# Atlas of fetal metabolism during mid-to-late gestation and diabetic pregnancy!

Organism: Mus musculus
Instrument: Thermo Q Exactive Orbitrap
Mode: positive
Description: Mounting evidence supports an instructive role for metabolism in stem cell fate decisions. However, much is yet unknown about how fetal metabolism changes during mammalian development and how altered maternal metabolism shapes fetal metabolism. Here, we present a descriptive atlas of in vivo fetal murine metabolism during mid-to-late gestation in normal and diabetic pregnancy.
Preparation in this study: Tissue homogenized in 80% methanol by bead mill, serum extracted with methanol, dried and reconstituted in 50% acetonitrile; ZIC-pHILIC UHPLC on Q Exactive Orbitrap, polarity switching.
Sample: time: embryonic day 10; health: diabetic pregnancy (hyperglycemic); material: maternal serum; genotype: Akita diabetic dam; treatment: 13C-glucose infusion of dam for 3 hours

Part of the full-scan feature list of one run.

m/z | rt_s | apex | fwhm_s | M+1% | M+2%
212.1739 | 1583 | 3.0e4 | 85 | - | -
171.0876 | 1583 | 1.1e4 | 131 | - | -
200.2366 | 1583 | 7.9e3 | 99 | - | -
214.2160 | 1583 | 6.1e3 | 35 | - | -
318.9375 | 1583 | 4.6e3 | 49 | - | -
280.1532 | 1583 | 4.3e3 | 39 | - | -
158.1899 | 1587 | 3.7e4 | 64 | - | -
212.0599 | 1587 | 3.4e4 | 110 | - | -
213.1952 | 1587 | 8.0e3 | 60 | - | -
171.1061 | 1587 | 5.0e3 | 50 | - | -
226.1589 | 1587 | 4.4e3 | 109 | - | -
174.1847 | 1590 | 6.6e3 | 39 | - | -
161.0957 | 1590 | 4.4e3 | 28 | - | -
224.0908 | 1594 | 4.5e3 | 42 | - | -
242.1743 | 1594 | 4.3e3 | 35 | - | -
129.1271 | 1594 | 4.0e3 | 39 | - | -
199.0962 | 1594 | 3.8e3 | 14 | - | -
171.1199 | 1601 | 7.5e3 | 84 | - | -
196.1173 | 1601 | 4.0e3 | 49 | - | -
199.1322 | 1604 | 4.4e3 | 53 | - | -
371.3142 | 1604 | 4.0e3 | 42 | - | -
194.1285 | 1604 | 4.0e3 | 39 | - | -
433.0404 | 1604 | 3.9e3 | 25 | - | -
243.1946 | 1608 | 4.9e3 | 71 | - | -
104.0426 | 1608 | 4.6e3 | 35 | - | -
155.0811 | 1608 | 4.3e3 | 21 | - | -
212.0137 | 1611 | 3.7e4 | 46 | - | -
89.0712 | 1611 | 4.5e3 | 77 | - | -
370.1846 | 1615 | 4.7e3 | 218 | - | -
185.0917 | 1615 | 3.9e3 | 31 | - | -
232.1899 | 1619 | 4.0e3 | 87 | - | -
140.0702 | 1622 | 4.5e3 | 49 | - | -
410.1828 | 1622 | 4.4e3 | 98 | - | -
138.0546 | 1622 | 4.0e3 | 46 | - | -
159.0648 | 1625 | 4.9e3 | 53 | - | -
111.1169 | 1625 | 4.7e3 | 74 | - | -
380.3355 | 1625 | 4.3e3 | 24 | - | -
247.2257 | 1625 | 4.2e3 | 92 | - | -
204.0860 | 1625 | 4.1e3 | 25 | - | -
341.2168 | 1625 | 4.0e3 | 28 | - | -
212.1161 | 1629 | 8.3e3 | 130 | - | -
212.0686 | 1629 | 5.9e3 | 24 | - | -
526.4294 | 1629 | 5.4e3 | 238 | - | -
251.1266 | 1629 | 4.5e3 | 31 | - | -
408.3668 | 1629 | 4.3e3 | 91 | - | -
231.0499 | 1629 | 3.5e3 | 21 | - | -
570.4551 | 1632 | 4.4e3 | 52 | - | -
299.1591 | 1632 | 3.9e3 | 17 | - | -
258.2054 | 1643 | 4.3e3 | 53 | - | -
234.1701 | 1643 | 3.9e3 | 48 | - | -
212.1796 | 1650 | 1.5e4 | 24 | - | -
241.1788 | 1650 | 4.0e3 | 31 | - | -
212.0111 | 1653 | 3.4e4 | 42 | - | -
216.2315 | 1653 | 5.5e3 | 31 | - | -
102.1279 | 1653 | 4.1e3 | 28 | - | -
137.0958 | 1653 | 4.0e3 | 24 | - | -
366.2090 | 1653 | 3.9e3 | 35 | - | -
137.0245 | 1653 | 3.9e3 | 35 | - | -
155.0810 | 1657 | 3.9e3 | 24 | - | -
196.1173 | 1667 | 4.4e3 | 24 | - | -
